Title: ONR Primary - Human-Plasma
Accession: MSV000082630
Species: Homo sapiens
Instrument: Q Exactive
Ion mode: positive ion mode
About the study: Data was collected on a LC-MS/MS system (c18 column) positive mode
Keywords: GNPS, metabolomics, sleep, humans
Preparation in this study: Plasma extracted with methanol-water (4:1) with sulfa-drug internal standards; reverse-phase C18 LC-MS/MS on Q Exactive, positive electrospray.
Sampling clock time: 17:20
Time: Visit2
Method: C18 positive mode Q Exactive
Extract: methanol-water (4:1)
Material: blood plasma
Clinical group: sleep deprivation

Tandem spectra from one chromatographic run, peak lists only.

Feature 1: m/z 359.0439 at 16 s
62.9821 10
132.0031 9
199.9904 20
204.0242 15
255.0323 9
257.0483 9
269.0481 55
287.0585 16
301.0378 14
359.0436 100

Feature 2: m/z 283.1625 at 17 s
140.0681 55
166.0838 100
283.1624 11

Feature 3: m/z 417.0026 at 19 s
62.9822 5
199.9906 33
255.0324 11
269.0477 5
323.0200 7
337.0369 6
359.0427 10
381.0256 100
382.0307 7

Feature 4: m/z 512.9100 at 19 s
80.9480 38
82.9448 6
96.9217 12
135.0026 6
162.0508 6
381.0226 21
396.9911 100
418.9828 8
454.9485 38
476.9377 6

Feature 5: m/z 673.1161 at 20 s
199.9901 5
203.0764 4
204.0242 9
279.0557 6
315.0793 60
337.0617 100
338.0652 5
381.0258 33

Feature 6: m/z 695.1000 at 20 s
132.0030 6
199.9900 10
204.0240 19
269.0486 28
287.0596 6
301.0382 5
315.0796 13
337.0616 79
359.0439 100
403.0103 19

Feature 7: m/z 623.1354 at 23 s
225.0546 16
243.0650 19
261.0756 5
269.0441 11
287.0546 43
305.0650 16
331.0445 100
332.0479 6
349.0555 5

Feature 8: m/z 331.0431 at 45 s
56.9652 46
164.0232 16
199.0751 25
225.0548 70
243.0654 73
261.0750 16
269.0443 33
287.0547 100
305.0652 32
331.0474 53

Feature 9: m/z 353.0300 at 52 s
59.0911 7
96.9574 31
110.0430 8
265.0467 17
309.0363 16
353.0273 100

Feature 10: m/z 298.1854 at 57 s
53.9869 5
123.9824 5
136.0618 100
192.9222 6
202.0312 7
205.0140 6

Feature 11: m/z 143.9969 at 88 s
84.9598 100
97.0077 13
102.9703 24
120.0237 26
120.9809 13
122.0192 33

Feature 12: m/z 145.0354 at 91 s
84.9599 27
97.0076 11
102.9701 5
118.0654 8
122.0192 100

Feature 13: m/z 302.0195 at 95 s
70.0654 26
71.9295 8
90.9478 25
112.0995 100
211.0618 6
238.9109 7

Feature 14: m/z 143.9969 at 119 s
84.9597 100
97.0075 12
102.9702 26
120.0235 35
120.9808 11
122.0191 36

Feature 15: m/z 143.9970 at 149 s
84.9598 100
97.0076 18
102.9703 27
120.0236 45
120.9809 11
122.0192 49

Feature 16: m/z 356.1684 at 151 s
68.4013 3
86.4262 3
97.3687 4
103.3418 3
125.4113 3
356.1700 100

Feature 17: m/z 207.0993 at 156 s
84.9598 88
102.9702 22
120.9808 6
125.9861 5
143.9970 30
149.0596 4
207.0991 100

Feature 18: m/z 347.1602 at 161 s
226.0854 6
228.1018 7
255.1129 16
273.1232 55
274.1066 14
287.1028 5
287.1381 9
315.1341 44
329.1490 9
347.1649 100

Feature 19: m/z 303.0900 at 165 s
112.0998 10
175.0968 8
216.0188 67
244.0140 100
245.0171 6
256.1161 9
292.7817 6
303.0861 61

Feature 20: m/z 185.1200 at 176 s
84.9598 100
102.9703 25
143.9967 15
162.0069 20

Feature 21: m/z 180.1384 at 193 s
56.9653 61
72.9374 3
97.9914 24
116.0019 31
116.9719 14
121.1011 3
134.0123 27
140.0682 8
180.1382 100

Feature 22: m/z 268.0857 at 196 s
50.0633 4
83.8992 6
87.8817 6
106.8712 5
154.0477 6
209.0487 7
221.1941 6
227.0591 50
245.0697 100
263.0804 31

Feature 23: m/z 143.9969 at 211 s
60.9581 5
79.0180 6
84.9598 100
97.0076 19
102.9703 22
120.0236 39
120.9811 11
122.0192 76

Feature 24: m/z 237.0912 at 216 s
59.0454 5
69.0713 6
97.9125 5
104.9628 6
191.0588 100
209.0703 49

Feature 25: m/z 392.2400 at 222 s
91.9128 9
99.0802 8
246.1844 42
392.2432 100

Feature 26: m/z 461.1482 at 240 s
131.0014 7
149.0124 5
206.1109 4
207.0318 5
225.0444 5
341.1074 34
415.1430 100
416.1461 15

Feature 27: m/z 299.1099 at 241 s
53.9157 15
194.1838 20
225.1012 25
254.1189 30
257.1287 24
271.1442 100
299.1086 69

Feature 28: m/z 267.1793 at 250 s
83.0216 8
135.0808 4
207.1468 23
267.1779 100

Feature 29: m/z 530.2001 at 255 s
91.9125 12
172.9427 32
190.9528 35
195.9582 15
213.9699 12
407.1184 11
425.1306 31
443.1417 100
444.1432 8
446.1011 7

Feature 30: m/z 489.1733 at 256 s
172.9429 24
190.9534 20
213.9703 6
363.1806 5
378.0695 5
407.1200 7
425.1308 21
443.1407 100
444.1436 9

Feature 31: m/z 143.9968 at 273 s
60.9581 8
79.0181 34
84.9598 96
88.0232 23
97.0075 16
102.9702 27
120.0235 37
120.9807 15
121.9661 29
122.0192 100

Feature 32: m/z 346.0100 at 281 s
70.0653 11
71.9298 9
72.9374 12
104.9335 7
112.0995 100
114.9350 7
157.0055 7
174.0085 10
248.9798 7
302.0189 41

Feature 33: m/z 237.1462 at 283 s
178.1226 100
237.1460 45

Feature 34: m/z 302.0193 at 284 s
70.0654 11
72.9374 8
84.9598 8
112.0997 100
182.1015 8
204.0979 7
220.8066 7
227.1819 7
256.8812 7
302.0211 9

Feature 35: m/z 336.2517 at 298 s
56.0558 5
69.9256 5
76.9303 5
144.9354 6
304.2276 20
318.2421 12
336.2520 100

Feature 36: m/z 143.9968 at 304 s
62.9294 19
79.0181 13
84.9598 100
88.0231 11
97.0077 13
102.9702 26
120.0235 26
120.9805 12
121.9660 89
122.0192 75

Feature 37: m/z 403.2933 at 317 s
98.0420 4
140.0377 15
162.0439 5
403.2931 100

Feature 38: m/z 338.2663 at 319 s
126.9101 3
316.9726 4
338.2674 100

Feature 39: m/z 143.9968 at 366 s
56.9652 10
62.9294 16
79.0181 62
84.9598 78
88.0232 42
97.0078 11
102.9703 17
120.0238 17
121.9661 100
122.0192 48

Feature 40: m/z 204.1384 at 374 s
113.9636 51
131.9739 23
189.1147 3
204.1383 100

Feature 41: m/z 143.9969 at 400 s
56.9653 9
62.9295 17
79.0181 42
84.9598 38
88.0232 42
102.9705 8
103.9556 9
120.0237 5
121.9662 100
122.0193 22

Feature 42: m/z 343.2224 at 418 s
83.0166 3
95.8839 3
111.0532 3
112.0995 17
163.9148 4
183.1055 3
219.7436 3
302.0206 14
316.7086 3
343.2223 100

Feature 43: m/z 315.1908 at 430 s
57.0662 6
69.9726 6
272.7333 8
301.3189 8
315.1910 100

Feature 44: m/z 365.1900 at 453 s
279.1039 11
281.1195 28
283.1360 9
297.1145 4
299.1303 25
301.1455 100
302.1491 9
319.1565 88
320.1608 8
337.1671 8

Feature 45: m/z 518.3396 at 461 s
57.0704 6
58.0180 4
97.0698 5
263.0474 12
319.1099 32
375.1725 100
376.1739 8
431.2348 33
432.2400 6
487.2996 25

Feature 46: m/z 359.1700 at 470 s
70.9584 5
72.9374 23
90.9477 20
97.0645 6
154.9792 8
178.9792 6
180.0688 6
194.0589 5
316.0372 7
359.1675 100

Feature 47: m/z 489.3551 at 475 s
57.0704 4
91.9125 4
197.1444 3
215.2158 3
319.1064 3
320.1118 6
341.9469 3
376.1759 11
377.1763 5
489.3553 100

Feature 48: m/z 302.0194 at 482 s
70.0654 21
71.9296 5
72.9373 11
90.9477 12
99.0918 4
99.9481 9
112.0995 100
114.9352 5
116.9508 11
302.0191 15

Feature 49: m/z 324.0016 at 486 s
107.0583 7
158.9585 8
182.9944 7
196.9992 7
198.9536 13
212.9717 11
239.0078 8
255.7587 6
264.9883 100
324.0008 28

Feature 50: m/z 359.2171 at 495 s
62.0522 5
91.9129 9
114.9709 7
176.1738 7
298.1194 7
301.2113 14
359.2171 100

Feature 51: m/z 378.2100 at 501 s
72.9375 9
90.9479 6
333.1508 9
335.1668 56
337.1822 100
338.1848 14
353.1767 10
355.1933 88

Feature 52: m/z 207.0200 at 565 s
115.9640 100
116.9723 5
124.0867 4
133.9746 35
165.1132 14
184.0016 11

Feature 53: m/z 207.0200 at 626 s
115.9641 100
116.9723 5
133.9746 35
165.9911 7
184.0016 10

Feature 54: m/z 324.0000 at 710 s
107.0578 12
158.9585 11
196.9984 16
198.9535 28
212.9706 11
238.0013 7
239.0081 21
264.9880 100
282.9979 12
323.9999 27

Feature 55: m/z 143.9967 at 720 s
56.9653 13
62.9294 12
79.0180 68
84.9598 100
88.0232 48
102.9702 26
120.9649 18
120.9806 12
121.9661 65
122.0192 34

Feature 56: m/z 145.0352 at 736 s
62.9295 10
84.9598 19
97.0077 9
102.9703 5
103.9555 5
121.9661 49
122.0192 100

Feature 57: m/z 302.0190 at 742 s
70.0654 24
72.9373 11
90.9478 6
112.0995 100
115.9794 9
116.9503 6
156.0905 6
158.9061 6
237.9079 8
251.2808 6
